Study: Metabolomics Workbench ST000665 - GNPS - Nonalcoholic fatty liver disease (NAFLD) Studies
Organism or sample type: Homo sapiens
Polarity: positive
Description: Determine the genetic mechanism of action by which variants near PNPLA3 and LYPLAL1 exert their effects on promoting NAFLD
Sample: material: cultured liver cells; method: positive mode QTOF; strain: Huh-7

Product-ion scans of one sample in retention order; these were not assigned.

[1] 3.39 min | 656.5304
656.5284 999
639.5031 214
639.3176 50
177.1097 27
184.0706 24
415.2543 23
270.2797 22
462.3431 21
133.0865 21
591.3628 20
621.4377 20
596.2869 16
583.2453 16
639.4235 15
603.4742 14
420.3689 13
638.3725 9
357.3311 9
582.2419 9
579.3338 9
527.2897 8
639.3456 8
89.0593 8
345.2084 7
328.3281 7
313.2708 7
311.2532 7
195.0341 6

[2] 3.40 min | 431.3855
237.0827 999
195.0360 555
431.3833 534
116.9679 233
228.1937 106
349.2430 91
312.3004 71
134.9790 69
163.1508 60
371.2372 43
244.1853 42
429.8660 37
373.2344 35
173.1349 32
299.1799 31
244.2534 28
371.2534 26
371.2180 26
367.2423 26
128.1053 20
198.1821 19
175.1485 18
152.9870 17
285.1695 15
118.0825 15

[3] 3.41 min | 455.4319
455.4318 999
59.0627 390
397.3811 52
335.2606 27
226.2178 20
397.3371 19
420.3678 18
349.2408 17
414.2763 15
453.9316 14
438.3665 13
395.2892 13
197.2016 12
335.2414 12
198.1914 12
261.1127 11
397.3168 11
184.0768 11
335.0424 10
254.2472 10
243.2452 8
402.3406 8
149.0248 8
353.2479 7
353.2903 7
159.1186 7
335.2806 6
334.2815 6

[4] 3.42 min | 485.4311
485.4279 999
100.1136 710
365.2191 273
398.3847 207
364.2144 169
195.0374 136
398.4110 121
425.2453 107
199.1890 101
198.1877 85
227.2178 69
467.3472 56
83.0895 53
226.2187 52
355.2607 49
349.2432 49
324.3412 47
425.3448 45
291.2057 44
290.2638 44
468.4141 42
450.4098 41
243.2420 41
425.3235 40
365.2364 39
217.0209 38
384.2468 38
397.3786 30

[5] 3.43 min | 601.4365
601.4349 999
543.2722 638
463.2914 167
232.9822 92
541.3229 69
583.4234 61
543.3847 57
559.2893 56
413.3138 51
541.3442 49
59.0616 43
407.2516 43
250.9939 40
349.2524 40
541.2449 38
584.4474 38
413.3334 37
542.3304 34
195.0375 33
541.2729 31
583.4523 28
561.2694 28
217.0230 28
407.3045 24
476.0277 21
525.3848 18
583.3412 17
116.9697 17

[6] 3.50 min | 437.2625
437.2612 999
355.2630 622
59.0614 471
256.9627 255
336.1868 215
256.9742 211
316.9905 201
274.9725 194
323.1327 105
377.1918 85
195.0390 82
377.2097 57
314.9826 52
300.1622 51
419.3464 45
116.9643 32
377.1343 28
150.0251 18

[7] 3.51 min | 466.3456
408.2973 999
425.3265 928
59.0626 840
381.3353 483
425.3446 476
88.0744 407
406.2790 299
365.2318 252
195.0361 250
406.2928 199
399.3381 198
136.0439 192
367.2102 189
365.2163 189
288.3016 168
272.2108 163
449.4747 140
88.0913 93
417.3292 67
100.1105 66

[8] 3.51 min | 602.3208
195.0359 999
408.2963 205
602.3228 197
543.2696 114
116.9665 66
544.2775 48
455.2170 30
152.9954 28
134.9785 24
100.1196 21
95.0887 12
136.0442 11
496.7744 11

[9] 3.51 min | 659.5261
349.2398 999
659.5280 634
650.9733 353
177.1126 100
651.4702 88
217.0182 85
133.0861 79
367.2532 79
89.0601 73
341.3358 68
465.3670 64
221.1341 48
587.3353 45
385.3559 36
657.3896 35
195.0339 35
161.1170 35
635.4122 35
650.9510 23
651.0092 23
617.3680 23
219.1165 20
465.2904 20
331.1660 17
131.0719 16
124.0792 15
648.8845 12
596.3051 11

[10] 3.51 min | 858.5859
858.5828 999
840.5701 142
184.0745 79
800.5164 21
840.5005 19
822.5801 16
822.4352 16
822.5425 9
717.5168 8
804.5439 8
556.6187 6
855.8005 5

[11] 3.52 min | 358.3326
358.3313 999
341.0963 838
298.3123 239
256.9696 87
152.0611 71
99.0092 65
87.0462 58
341.3009 50
165.0709 42
196.9272 41
229.0388 38
309.2773 27
251.0472 24
243.1164 24
149.0231 24
341.2679 21
340.3136 21
135.1169 18
228.0952 17
205.0852 17
196.9125 16
117.0193 15
247.0559 12
77.0242 10
70.0654 10

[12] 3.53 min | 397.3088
254.2474 999
397.3141 826
170.1536 644
253.2657 279
337.2443 221
271.2744 187
226.2165 172
189.0890 165
187.1792 163
149.0232 159
379.3034 144
169.1693 136
198.1834 117
379.3577 102
277.0240 87
355.2471 72
203.1059 71
380.2226 65
282.2822 64
150.0246 55
243.1435 52
161.1024 48
197.1907 47
216.9717 42
215.2084 42
262.1538 38
225.2347 36
285.1806 32

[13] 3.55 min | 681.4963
681.4992 999
399.2603 129
672.9866 76
621.2538 71
427.0092 68
621.0388 63
487.3912 63
217.0155 49
195.0304 37
621.0639 35
561.1476 34
487.2697 31
487.3698 28
577.2643 23
487.3491 21
355.2427 18
324.9489 17
621.2890 12
457.2227 10
185.0859 6

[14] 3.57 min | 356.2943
356.2955 999
100.0792 103
339.3126 92
321.1613 56
75.0297 49
338.3470 40
339.3306 34
338.2103 34
311.1576 33
297.0023 32
162.1044 32
260.1364 30
152.8890 23
57.0724 19
207.1392 18
83.0895 17
73.0295 16
100.1231 12
308.2863 11
67.0576 5

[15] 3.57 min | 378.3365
378.3369 999
279.0949 900
201.0436 131
343.3130 112
100.1138 103
256.9625 102
257.9695 92
83.0866 71
255.9846 39
361.2971 35
361.3141 35
350.3370 35
311.0256 33
296.9999 32
279.1161 26
81.0687 22
161.1302 16
55.0654 14
121.0983 14
336.2535 11
297.0102 11

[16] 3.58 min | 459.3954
399.2576 999
459.3918 129
397.9713 78
59.0633 71
417.2707 39
399.3301 34
381.3098 27
442.3065 24
403.9102 17
195.0359 12
360.2396 11

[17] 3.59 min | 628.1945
371.1027 999
355.0720 737
628.1853 622
223.0616 285
429.0881 240
445.1230 226
281.0476 186
266.9971 177
611.1569 118
487.3580 83
299.0638 82
341.0177 81
297.0832 73
241.0710 62
593.1599 61
593.1747 55
415.2541 46
377.6642 39
207.0342 35
508.2365 34
439.3448 31
611.4373 25
265.0282 24
504.3249 22
445.1487 21
73.0494 21
439.2487 21
133.0878 17

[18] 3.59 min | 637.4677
637.4712 999
195.0368 161
628.9466 106
133.0836 64
177.1151 60
496.4166 59
89.0583 47
577.2501 45
221.1369 42
628.9763 32
513.2800 30
551.2963 25
502.8110 24
297.3125 23
355.2424 20
579.4129 19
574.3350 19
283.1719 13
579.4359 13
243.1504 12
117.0889 12
85.1032 11
133.1089 9
199.1277 8
629.8981 7
577.2823 6
516.3494 6
57.0764 6

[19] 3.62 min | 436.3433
401.3433 999
383.3312 454
149.0242 438
376.2576 287
365.3187 284
391.2824 276
270.2760 151
419.3649 132
195.0353 99
167.0367 77
184.0730 72
419.2384 71
271.9791 68
261.1467 64
419.3320 61
100.1134 59
256.9662 58
113.0590 54
391.3103 49
270.2910 46
175.1511 46
271.2045 41
133.0961 40
131.0832 40
233.2245 38
279.1606 36
400.2571 30
395.2244 30

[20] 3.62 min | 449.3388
59.0627 999
449.3383 870
116.9682 265
195.0341 235
431.0189 194
368.3448 129
431.3878 114
273.0110 111
388.9721 104
414.3437 99
184.0734 91
255.0154 75
255.0064 73
372.9791 55
414.2884 50
404.3490 49
386.3482 48
310.9949 43
196.0352 34
330.9207 33
262.8389 30
255.0966 29
73.0392 26
372.0984 24
170.9123 21
163.0206 16
165.0899 13
389.2651 12

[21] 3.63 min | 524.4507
524.4475 999
507.4297 609
184.0733 554
507.4074 484
506.3659 258
283.1735 179
104.1047 177
195.0408 176
313.2740 147
215.1242 139
506.4037 107
404.2129 103
403.2146 95
237.0874 73
506.3511 71
392.9970 70
381.3172 69
313.3109 63
57.0792 63
133.0840 59
506.4640 53
221.1456 53
463.2132 51
404.2355 48
177.1095 47
83.0865 43
89.0587 43
251.1279 38

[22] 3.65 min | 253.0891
195.0372 999
116.9683 762
59.0628 461
253.0912 69
134.9785 63
114.9525 31
88.9375 28
152.9891 28

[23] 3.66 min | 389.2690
195.0364 999
116.9686 317
371.0568 192
149.0231 76
134.9784 54
152.9892 21
329.0075 15

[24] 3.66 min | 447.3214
195.0360 999
253.0904 504
59.0617 325
389.0663 160
116.9677 142
371.0484 135
447.3215 77
387.2514 70
267.1617 31
134.9778 30
253.1180 27
430.3955 23
339.3201 21
152.9870 14
153.0010 14
100.1128 11

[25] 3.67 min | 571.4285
571.4283 999
195.0346 322
562.9190 288
133.0849 82
89.0595 57
177.1121 56
116.9679 40
221.1412 28
467.1819 21
341.3483 21
217.0184 19
413.2751 18
353.2043 15
503.3024 15
428.2724 14
397.2413 14
239.1532 12
569.6062 12
436.7700 12
511.1854 11
152.9931 11
436.7990 10
97.1018 10
372.2345 10
563.4454 9
389.0670 9
513.2936 9
511.2451 9

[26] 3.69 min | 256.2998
256.2997 999
163.0763 352
239.1395 320
105.0351 111
113.9515 102
154.9823 57
89.0600 49
195.9286 43
57.0720 42
59.0518 36
195.9501 31
85.1081 31
154.9694 30
59.0585 27
131.9628 25
196.0410 25
195.1193 25
151.0943 22
133.0845 20
215.0056 19
123.0448 15
100.1099 13
55.0555 13
196.9144 6
77.0394 6

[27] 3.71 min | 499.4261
499.4290 999
59.0627 650
439.2466 549
441.2716 471
379.2579 461
373.9698 282
195.0390 279
397.2638 149
174.1543 99
375.2766 97
217.0172 55

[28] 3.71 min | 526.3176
217.0172 999
327.2019 819
509.3996 348
508.4577 298
133.0833 270
491.3734 195
100.1183 66
89.0603 62
57.0786 50
313.2726 39
262.2465 36

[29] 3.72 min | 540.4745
327.2002 999
100.1115 556
195.0348 539
480.2655 458
523.4029 363
221.1348 212
523.2953 184
523.4218 184
235.0977 173
191.1226 156
460.2595 155
253.1027 153
133.0831 151
313.2870 114
522.4127 110
495.4504 107
167.0838 104
191.1027 89
253.1121 77
504.2650 72
381.2660 63
375.2602 62
59.0637 49
98.0965 48
91.0552 46
346.3566 45
83.1000 44
165.0903 41

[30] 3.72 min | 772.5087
754.5109 999
631.4935 514
184.0723 457
736.4949 267
613.4850 165
613.4611 122
414.2661 117
413.2687 99
517.3889 91
631.5342 75
712.5720 67
339.3210 64
595.4870 61
640.3965 51
595.4648 47
736.4758 40
364.2584 38
613.5176 37
611.4742 37
595.4557 37
313.2792 31
770.2159 28
729.4777 27
711.4385 27
301.1371 26
277.2094 25
602.3872 25
489.3544 22

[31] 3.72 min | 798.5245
798.5250 999
780.5208 459
762.5053 281
630.3784 243
489.3614 235
621.4839 180
639.4932 155
612.3637 79
339.2914 77
184.0759 60
657.5245 54
411.0506 45
621.5151 37
241.1939 29
283.2042 26
393.2948 26
217.0164 24
381.2942 20
630.4159 19
265.1982 14
656.4898 13
628.3755 13
487.3712 13
612.3963 13
657.4883 13
480.3012 11
762.5609 11
740.4915 11

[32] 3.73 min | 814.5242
814.5303 999
796.5111 236
673.5030 134
655.4932 112
637.4850 95
778.5076 67
184.0741 44
339.2873 29
462.2933 28
475.3442 16
760.4852 15
393.2994 12
339.2999 12
640.4077 12
735.4517 11
515.3778 10
517.3933 9
451.3471 8
477.3498 8
618.3937 8
341.2973 7
308.3002 7
533.3890 7
532.2749 7
299.2002 7
480.3160 6
505.3511 6
666.4172 5

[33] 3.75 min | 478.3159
478.3194 999
100.1132 539
195.0365 227
460.3865 160
88.0793 134
281.0519 56
116.9670 40
437.3287 35
441.9940 17
437.2918 17
425.3391 17
149.0242 10
134.9770 10

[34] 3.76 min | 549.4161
549.4200 999
540.8990 426
133.0876 100
177.1181 76
355.3720 61
195.0350 57
195.0494 57
454.3650 46
427.0100 45
265.1683 44
89.0606 38
237.0832 33
406.2505 33
406.2712 33
221.1373 24
489.2423 24
329.3526 20
199.1241 15
532.3144 12
71.0871 9
57.0719 8

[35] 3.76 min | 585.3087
195.0364 999
116.9688 120
585.3025 84
372.2155 56
59.0633 32
391.0619 32
134.9811 28
373.0623 25
197.0382 25
152.9912 24
497.3531 21
391.0828 19
196.0409 18
372.0576 12

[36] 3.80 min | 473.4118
195.0352 999
279.0948 434
473.4182 318
237.0830 241
59.0618 211
116.9676 182
415.2507 82
59.0706 81
413.2615 61
293.0003 52
282.2690 34
100.1162 20

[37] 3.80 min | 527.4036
527.4025 999
518.8951 297
133.0844 143
327.2054 79
386.2589 68
195.0364 49
328.2095 47
89.0568 37
407.3367 35
73.0350 30
89.0636 29
75.0363 15
177.1150 12

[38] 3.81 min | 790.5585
790.5504 999
772.5358 228
184.0731 155
613.4857 68
436.2805 51
754.4997 42
631.4992 29
313.2714 21
649.4931 19
711.4514 14
729.4631 14
449.3365 12
676.4541 12
301.2171 11
344.2568 11
393.2432 9
736.4874 8
421.3293 7
788.0029 7
186.0740 6
375.2534 6
125.0002 5

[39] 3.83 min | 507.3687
507.3670 999
195.0346 463
195.0983 64
116.9671 47
296.2893 45
472.2198 38
251.1275 35
313.3155 31
296.3027 23
134.9791 10
367.1906 8
313.2748 8
152.9902 5

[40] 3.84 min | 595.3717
195.0358 999
401.1929 196
595.3676 135
116.9673 63
134.9789 27
496.4615 23
499.3105 19
491.2302 13
289.0635 12
401.3539 11
515.3902 10

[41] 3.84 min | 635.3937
195.0352 999
635.4003 420
116.9682 91
383.2969 81
441.3416 54
184.0739 47
533.3165 46
515.2800 30
217.0123 27
185.0819 25
575.2174 21
509.3069 20
441.9920 19
443.3089 14
196.0389 12
253.0850 11

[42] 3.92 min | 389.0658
195.0364 999
116.9681 319
371.0553 191
389.0659 58
134.9779 51
152.9894 22
329.0078 13

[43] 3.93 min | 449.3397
59.0622 999
195.0360 292
330.9316 220
255.0054 187
116.9685 182
59.0728 132
262.8256 87
260.8091 87
196.0416 57
440.2871 56
431.0168 56
329.9565 49
262.8416 44
388.9798 40
114.0923 29
184.0750 18

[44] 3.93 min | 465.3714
465.3682 999
424.3260 248
195.0323 110
271.2097 82
374.2705 80
405.2327 50

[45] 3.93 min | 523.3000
523.2989 999
403.2136 720
117.0698 446
195.0301 349
184.0754 275
115.0592 251
221.1334 186
312.2967 165
248.9547 148
117.0837 101
311.2937 83
129.0667 71
401.2253 62
311.3116 55

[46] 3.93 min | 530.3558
195.0361 999
530.3553 118
116.9676 116
134.9764 16
152.9903 12

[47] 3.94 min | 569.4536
59.0618 999
509.3008 251
449.3404 236
439.3380 117
195.0380 104
386.2461 73

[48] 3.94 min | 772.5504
754.5361 999
184.0725 340
613.4818 191
631.4815 91
736.4788 40
517.3812 36
339.2856 34
595.4705 28
313.2766 22
461.3584 21
613.5343 19
754.4686 15
518.3329 13
736.5180 13
437.3366 10

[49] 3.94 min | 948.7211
948.7147 999
931.6965 159
888.4734 29
888.5505 29
912.6317 22
177.1118 13
754.5633 7

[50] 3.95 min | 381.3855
381.3826 999
321.2130 780
260.9598 560
336.3245 445
363.3000 425
195.0356 312
303.9714 220
320.9901 156
363.2592 148
278.9778 130
154.9349 121
251.0503 92
109.1101 81
238.9956 60
321.0062 52
172.9483 51
322.2104 35
250.1700 31
225.1657 29

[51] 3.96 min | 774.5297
756.5360 999
615.4961 823
184.0726 452
633.5052 157
597.4828 53
277.2130 45
738.4903 45
339.2884 40
738.5112 33
295.2330 33
772.0753 32
587.5124 29
519.4012 26
493.3864 25
367.2932 24
503.4080 21
451.3937 20
149.1083 20
313.2744 19
125.0003 19
495.3725 18
185.0735 17
642.4152 16
613.5010 16
479.3647 14
